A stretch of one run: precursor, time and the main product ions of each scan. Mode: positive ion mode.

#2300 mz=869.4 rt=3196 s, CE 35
strong (>30%): 669.5 798.4
medium (5-30%): 693.3 723.5 832.9 839.4 850.7 851.6 852.6
weak (<5%): 732.9 822.6

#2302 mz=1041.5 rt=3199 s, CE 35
strong (>30%): 669.4 695.5 1011.5
medium (5-30%): 582.5 665.3 798.6 824.6 928.5 953.9 954.6 970.7 979.9 980.6 994.7 997.5 998.6 1022.3 1023.2 1024.4
weak (<5%): 926.6 994.0

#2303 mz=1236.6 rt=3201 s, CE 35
strong (>30%): 991.5 1006.7 1090.5 1218.5
medium (5-30%): 601.4 636.3 648.2 747.6 761.3 860.3 892.5 971.5 973.7 1045.6 1054.7 1072.5 1108.5 1123.4 1145.1 1168.2 1189.7 1192.6 1195.7 1200.5 1209.0 1216.1 1217.6 1219.6

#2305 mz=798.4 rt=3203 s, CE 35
strong (>30%): 669.4
medium (5-30%): 770.4 780.3 781.4
weak (<5%): 753.4

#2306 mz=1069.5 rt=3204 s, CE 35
strong (>30%): 669.4 1025.6 1041.5 1051.5
medium (5-30%): 798.5 954.5 980.6 997.5 998.6 1024.8 1052.8
weak (<5%): 780.4

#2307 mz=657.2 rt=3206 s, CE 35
strong (>30%): 204.1 366.1 638.5 639.2
medium (5-30%): 274.1 292.0 543.0 562.9 610.7 612.4 613.1 619.0 620.9 636.9 640.2
weak (<5%): 365.5 555.3 573.0 597.2 598.0 611.4 621.7 629.1 648.2

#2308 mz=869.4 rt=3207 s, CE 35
strong (>30%): 669.3 798.4
medium (5-30%): 693.4 723.6 754.8 833.0 839.6 851.0 852.4

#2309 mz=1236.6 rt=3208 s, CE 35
strong (>30%): 648.4 747.3 860.7 892.6 991.5 1006.7 1090.5 1192.4 1218.5
medium (5-30%): 391.2 636.5 761.4 764.6 765.6 900.5 915.3 973.5 1062.6 1072.4 1089.9 1108.4 1123.6 1187.4 1203.2 1205.4 1208.8 1217.8 1219.6

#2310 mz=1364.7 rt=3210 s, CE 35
strong (>30%): 1346.6 1347.6
medium (5-30%): 1201.5 1218.6 1299.9 1329.1
weak (<5%): 1101.4 1328.3 1345.3

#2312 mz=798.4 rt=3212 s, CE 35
strong (>30%): 669.4
medium (5-30%): 770.4 780.3 781.4
weak (<5%): 753.4

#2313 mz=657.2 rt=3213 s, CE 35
strong (>30%): 204.1 366.1 638.3 639.1
medium (5-30%): 274.2 292.0 543.0 563.1 593.1 611.0 612.4 613.3 619.3 620.6 621.3 637.1 640.1
weak (<5%): 538.3 563.9 599.4 629.4 636.2

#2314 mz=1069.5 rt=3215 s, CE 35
strong (>30%): 669.4 1025.7 1041.6 1051.6
medium (5-30%): 798.4 954.5 980.6 997.5 998.5 1023.6 1025.1 1050.8 1052.5

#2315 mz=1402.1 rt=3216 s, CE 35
strong (>30%): 1285.4 1343.6
medium (5-30%): 1251.9 1252.9 1274.1 1277.6 1286.3 1288.2 1302.4 1344.6 1346.0 1371.6 1373.8 1381.5 1383.4

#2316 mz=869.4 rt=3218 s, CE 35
strong (>30%): 669.5 798.4
medium (5-30%): 693.5 723.5 754.9 822.9 839.5 851.3 852.4
weak (<5%): 668.9

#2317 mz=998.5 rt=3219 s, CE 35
strong (>30%): 954.4 980.6
medium (5-30%): 669.4 967.5 970.6 979.8
weak (<5%): 938.3 963.0 968.5

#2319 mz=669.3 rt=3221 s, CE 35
strong (>30%): 343.2 597.4
medium (5-30%): 326.2 327.2 466.4 554.5 571.4 624.4 635.2 639.3 641.5 650.6 651.3 652.4
weak (<5%): 553.3 610.3 625.5 627.4 633.1 634.3

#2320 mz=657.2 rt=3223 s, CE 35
strong (>30%): 204.0 366.1 638.6 639.4
medium (5-30%): 274.0 292.0 521.0 543.0 562.9 583.2 597.9 611.1 612.3 613.2 619.1 621.0 637.2
weak (<5%): 523.2 544.6 555.1 564.0 595.0 617.4 620.1 640.3 657.0

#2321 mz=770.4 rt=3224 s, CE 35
strong (>30%): 669.3
medium (5-30%): 751.8
weak (<5%): 752.5

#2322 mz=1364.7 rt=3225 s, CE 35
strong (>30%): 1346.6 1347.7
medium (5-30%): 1200.6 1201.6 1218.5 1299.8 1300.8
weak (<5%): 1329.9

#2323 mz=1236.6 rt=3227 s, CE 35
strong (>30%): 648.5 747.5 761.4 860.5 991.6 1006.6 1072.5 1090.6 1208.9 1217.9 1218.7
medium (5-30%): 391.1 403.0 636.4 892.5 955.3 959.4 963.4 990.8 1020.3 1045.5 1106.3 1108.5 1123.6 1189.9 1204.1 1213.8 1215.8

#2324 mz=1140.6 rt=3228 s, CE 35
strong (>30%): 669.4 1069.7 1110.6 1122.0 1122.9
medium (5-30%): 693.3 723.5 798.4 852.6 953.9 999.6 1004.9 1025.4 1026.5 1041.7 1066.6 1069.0 1080.9 1093.6 1096.1 1096.8 1103.4 1104.6 1110.0 1111.2 1119.7 1123.8 1125.5

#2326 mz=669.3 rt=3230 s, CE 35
strong (>30%): 597.3 651.1 652.4
medium (5-30%): 327.2 343.3 466.2 553.4 554.4 571.4 624.4 634.4 635.4 639.3 641.4
weak (<5%): 555.4 567.4 575.0 610.3 625.3 627.2 633.0

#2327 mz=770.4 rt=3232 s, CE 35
strong (>30%): 669.4
medium (5-30%): 751.6
weak (<5%): 752.4

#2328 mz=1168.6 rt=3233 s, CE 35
strong (>30%): 1069.6 1140.6
medium (5-30%): 669.4 1150.7 1151.6
weak (<5%): 1124.7 1149.9

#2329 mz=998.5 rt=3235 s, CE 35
strong (>30%): 954.6 980.5
medium (5-30%): 669.4 953.9 967.6 969.9 970.6
weak (<5%): 962.2

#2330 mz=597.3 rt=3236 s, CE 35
strong (>30%): 343.3 554.3 567.4 578.5 579.1 580.0
medium (5-30%): 229.1 326.2 339.2 351.2 368.3 369.2 461.2 483.1 484.3 501.0 502.9 503.9 526.6 537.3 538.2 550.9 552.9 561.0 562.0 569.3 576.9
weak (<5%): 570.5

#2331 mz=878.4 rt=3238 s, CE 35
strong (>30%): 765.5 850.6 859.8 860.5 861.4
medium (5-30%): 551.2 650.3 651.3 664.5 666.3 692.2 721.1 761.3 763.6 764.3 779.6 818.0 818.8 831.9 832.7 833.5 834.7 841.7 842.5 843.5 849.7 858.2 859.0

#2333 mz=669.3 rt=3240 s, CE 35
strong (>30%): 597.4 652.3
medium (5-30%): 326.3 327.3 343.2 466.3 554.4 555.3 571.4 607.3 609.4 624.3 625.3 635.4 639.3 641.4 650.5 651.3
weak (<5%): 553.3 567.4 627.4 634.5

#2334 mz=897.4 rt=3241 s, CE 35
strong (>30%): 669.4 798.4 869.6
medium (5-30%): 868.9 878.8
weak (<5%): 879.6

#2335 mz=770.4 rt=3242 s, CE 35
strong (>30%): 669.3
weak (<5%): 752.3

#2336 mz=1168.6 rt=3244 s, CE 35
strong (>30%): 1069.7 1140.6
medium (5-30%): 669.4 1069.1 1150.8
weak (<5%): 1124.7 1149.9

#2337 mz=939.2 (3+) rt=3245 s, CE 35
strong (>30%): 584.9 641.5 669.4 677.1 765.3 893.5 1006.6 1069.7 1074.1 1074.9 1090.8 1168.6 1170.9 1236.6 1237.5 1281.7 1282.9 1286.0 1335.5 1347.7 1352.7 1364.6 1451.9 1452.9 1463.7
medium (5-30%): 824.8 1135.6 1169.7

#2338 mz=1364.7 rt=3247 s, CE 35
strong (>30%): 1346.7 1347.8
medium (5-30%): 1200.6 1201.4 1218.6 1299.8 1300.7 1328.8 1329.8 1345.4

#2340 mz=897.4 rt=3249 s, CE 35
strong (>30%): 669.4 798.4 869.5
medium (5-30%): 878.8 879.5
weak (<5%): 880.5

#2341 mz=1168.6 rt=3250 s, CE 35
strong (>30%): 1069.5 1140.8
medium (5-30%): 669.4 1124.6 1140.2 1150.6 1151.6
weak (<5%): 798.6 1051.5

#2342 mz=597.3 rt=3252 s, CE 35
strong (>30%): 554.4 567.4 579.1
medium (5-30%): 229.2 326.1 339.1 343.2 351.2 352.3 368.3 369.4 461.1 483.0 484.4 503.0 526.3 537.5 538.9 551.8 553.0 559.0 561.0 568.4 577.0 578.4 580.2 587.9
weak (<5%): 569.4

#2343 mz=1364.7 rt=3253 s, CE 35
strong (>30%): 1346.7 1347.6
medium (5-30%): 1102.6 1200.7 1201.6 1218.5 1299.7 1300.6 1329.8 1345.8

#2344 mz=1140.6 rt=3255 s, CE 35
strong (>30%): 669.5 1069.7 1110.6 1122.6
medium (5-30%): 693.5 723.4 798.5 822.4 835.6 937.6 954.4 998.6 999.6 1008.3 1025.6 1026.4 1031.2 1041.7 1051.6 1069.0 1096.6 1097.9 1113.5 1121.8 1123.6 1124.8 1125.5 1128.1

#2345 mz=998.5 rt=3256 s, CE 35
strong (>30%): 954.4 980.5
medium (5-30%): 669.4 970.5
weak (<5%): 981.5 983.6

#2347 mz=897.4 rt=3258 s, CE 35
strong (>30%): 669.4 798.4 869.4
medium (5-30%): 878.9 879.9

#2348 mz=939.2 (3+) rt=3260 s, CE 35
strong (>30%): 585.0 669.3 677.1 765.4 893.6 921.3 1006.5 1069.5 1074.5 1090.6 1091.4 1168.7 1236.5 1237.4 1281.7 1336.0 1352.7 1353.8 1451.8 1452.8
medium (5-30%): 526.2 618.7 897.5 927.3 1135.6 1169.8 1170.8 1347.6

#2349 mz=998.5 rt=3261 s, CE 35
strong (>30%): 954.5 980.6
medium (5-30%): 669.3 967.6 970.7 979.7
weak (<5%): 926.3

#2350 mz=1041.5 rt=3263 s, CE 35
strong (>30%): 669.5 1011.6
medium (5-30%): 665.4 695.4 798.3 824.7 928.4 954.5 970.4 980.5 994.5 997.8 998.5 1022.6 1023.5 1024.4
weak (<5%): 343.2 794.6 997.0

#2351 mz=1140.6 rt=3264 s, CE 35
strong (>30%): 669.3 1069.6 1110.6
medium (5-30%): 693.6 722.8 723.5 798.7 999.6 1025.8 1041.6 1093.8 1096.0 1096.8 1121.7 1122.7 1123.6
weak (<5%): 554.4 837.8 976.2 1067.8 1104.0 1111.7

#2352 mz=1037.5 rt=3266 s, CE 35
strong (>30%): 571.4 699.4 711.3 810.4 891.4 922.9 1000.9 1018.8 1019.7 1020.6
medium (5-30%): 664.4 683.5 716.3 728.5 809.2 856.4 874.3 909.7 940.6 950.3 957.4 973.6 977.6 990.9 995.2 1002.0 1002.7 1006.7

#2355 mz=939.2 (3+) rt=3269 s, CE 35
strong (>30%): 526.5 585.0 641.6 669.3 677.2 765.4 824.8 893.5 897.6 920.8 1006.4 1069.5 1074.8 1090.5 1125.4 1168.6 1169.7 1170.8 1236.5 1237.5 1281.8 1282.7 1352.8 1364.8 1451.8 1452.9 1463.7
medium (5-30%): 1091.3

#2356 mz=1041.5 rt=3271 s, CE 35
strong (>30%): 669.4 695.6 998.7 1011.6
medium (5-30%): 597.4 665.4 695.0 794.3 798.4 926.8 928.8 954.6 970.6 980.5 993.9 994.6 997.6 1005.0 1011.0 1020.8 1022.2 1022.8 1023.5 1024.4
weak (<5%): 781.1 824.4 953.6 996.6

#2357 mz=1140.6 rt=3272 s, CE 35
strong (>30%): 669.5 1069.6 1110.6 1121.8 1122.9
medium (5-30%): 595.4 597.4 693.5 723.5 852.4 982.8 999.6 1024.8 1025.8 1034.2 1041.7 1051.8 1081.0 1082.7 1093.9 1095.6 1096.6 1104.0 1109.2 1111.5 1120.7 1123.8 1128.4

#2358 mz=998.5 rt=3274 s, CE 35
strong (>30%): 954.6 980.6
medium (5-30%): 669.4 953.7 970.0 970.7 979.9
weak (<5%): 967.7 978.2

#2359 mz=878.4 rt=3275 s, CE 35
strong (>30%): 765.4 850.3 859.7 860.5 861.5
medium (5-30%): 551.4 651.5 664.4 666.5 741.4 743.2 761.5 762.3 763.5 764.2 779.6 792.6 815.1 818.7 820.6 831.8 832.9 833.8 841.8 842.5 843.4 856.2 857.9

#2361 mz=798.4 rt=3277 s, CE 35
strong (>30%): 669.4
medium (5-30%): 770.5 780.3 781.4

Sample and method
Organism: Homo sapiens
Acquired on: Thermo LTQ XL
Study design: In-gel proteomic characterization of pooled exercise-induced sweat to deepen coverage of the sweat protein content. Pooled sweat was separated on two SDS-PAGE gels with different loading (peptide-based vs protein-based), and gel slices were analysed.
Material: sweat
Fraction: gel slice 6
Method: gel loaded with 175ug_Peptide
Treatment: exercise on treadmill
Sample: chromatography: Reversed phase; Easy-Spray PepMap 50µm x 150µm, 100Å, 2µm
Title: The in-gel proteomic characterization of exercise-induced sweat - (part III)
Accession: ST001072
